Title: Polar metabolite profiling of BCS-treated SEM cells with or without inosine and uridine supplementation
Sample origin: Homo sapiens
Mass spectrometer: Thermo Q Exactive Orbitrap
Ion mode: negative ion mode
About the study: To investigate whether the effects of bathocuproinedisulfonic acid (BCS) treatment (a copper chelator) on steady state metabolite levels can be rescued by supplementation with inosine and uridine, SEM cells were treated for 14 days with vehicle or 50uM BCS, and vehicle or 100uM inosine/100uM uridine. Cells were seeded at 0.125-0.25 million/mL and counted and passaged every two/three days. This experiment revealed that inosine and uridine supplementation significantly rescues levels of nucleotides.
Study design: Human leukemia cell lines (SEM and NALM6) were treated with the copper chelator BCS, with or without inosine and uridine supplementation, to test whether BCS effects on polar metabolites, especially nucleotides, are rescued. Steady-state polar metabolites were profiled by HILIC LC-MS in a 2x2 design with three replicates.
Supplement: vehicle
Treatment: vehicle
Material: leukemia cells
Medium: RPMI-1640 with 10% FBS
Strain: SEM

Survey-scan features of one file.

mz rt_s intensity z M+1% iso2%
594.926 684 5.0e4 - - -
565.050 684 4.7e4 - - -
182.994 684 4.7e4 - - -
297.047 684 4.5e4 - - -
579.101 684 3.8e4 - - -
100.012 684 3.5e4 - - -
142.016 685 2.3e5 - - -
423.058 685 1.1e5 - - -
158.926 685 4.4e4 - - -
494.083 685 3.7e4 - - -
365.036 687 1.1e6 1 16 -
216.015 687 9.2e5 1 22 -
87.009 687 7.3e5 - - -
124.018 687 6.1e5 1 8 -
442.017 687 2.2e5 - - -
293.997 687 1.6e5 - - -
98.967 687 1.2e5 - - -
433.062 687 1.0e5 - - -
602.912 687 5.1e4 - - -
294.993 688 5.8e5 - - -
372.971 688 3.6e5 1 16 -
402.995 688 3.1e5 - - -
123.010 688 2.8e5 - - -
191.012 688 1.4e5 - - -
252.960 688 1.4e5 - - -
191.028 688 1.1e5 - - -
526.911 688 9.0e4 - - -
364.028 688 7.6e4 - - -
310.969 688 6.2e4 - - -
126.990 688 6.1e4 - - -
450.948 688 5.0e4 - - -
197.003 688 4.5e4 - - -
131.025 688 3.4e4 - - -
504.929 689 1.3e6 1 23 15
193.024 689 2.8e5 - - -
290.967 689 1.5e5 - - -
197.978 689 1.5e5 - - -
305.062 689 1.1e5 - - -
261.025 689 8.5e4 - - -
564.952 689 4.9e4 - - -
235.171 689 4.6e4 - - -
136.005 689 3.7e4 - - -
125.026 690 3.2e5 - - -
244.046 690 2.4e5 - - -
191.030 690 1.3e5 - - -
586.992 690 8.4e4 - - -
379.006 690 5.6e4 - - -
415.955 690 5.1e4 - - -
448.078 690 4.7e4 - - -
533.059 690 4.7e4 - - -
251.962 691 7.8e5 2 23 -
310.988 691 2.0e5 - - -
392.903 691 1.4e5 - - -
449.074 691 9.9e4 - - -
164.029 691 6.8e4 - - -
229.036 691 6.3e4 - - -
139.024 691 5.9e4 - - -
374.988 691 5.4e4 - - -
171.067 691 5.4e4 - - -
181.026 691 4.8e4 - - -
197.959 691 4.7e4 - - -
365.073 691 3.9e4 - - -
333.046 693 8.3e5 - - -
388.966 693 1.0e5 - - -
277.020 693 9.2e4 - - -
389.017 693 7.1e4 - - -
216.982 693 5.4e4 - - -
314.006 693 4.8e4 - - -
193.036 693 4.8e4 - - -
112.989 694 4.0e5 - - -
233.030 694 1.5e5 - - -
537.053 694 9.1e4 - - -
454.091 694 6.7e4 - - -
309.992 694 5.6e4 - - -
241.036 694 4.2e4 - - -
124.005 694 3.6e4 - - -
145.015 695 8.5e5 - - -
461.074 695 5.6e4 - - -
213.079 695 4.9e4 - - -
130.016 695 3.8e4 - - -
403.052 695 3.6e4 - - -
99.009 696 6.4e5 - - -
321.046 696 3.0e5 - - -
189.005 696 7.5e4 - - -
378.048 696 6.4e4 - - -
215.020 696 5.2e4 - - -
82.961 696 4.6e4 - - -
198.064 696 4.3e4 - - -
453.088 697 2.8e5 - - -
604.070 697 1.6e5 1 26 -
307.030 697 1.3e5 - - -
199.008 697 1.1e5 - - -
237.125 697 5.7e4 - - -
118.006 697 5.3e4 - - -
465.069 697 4.2e4 - - -
201.022 697 3.7e4 - - -
335.026 697 3.6e4 - - -
153.020 699 8.9e4 - - -
205.036 699 8.3e4 - - -
790.941 699 5.9e4 - - -
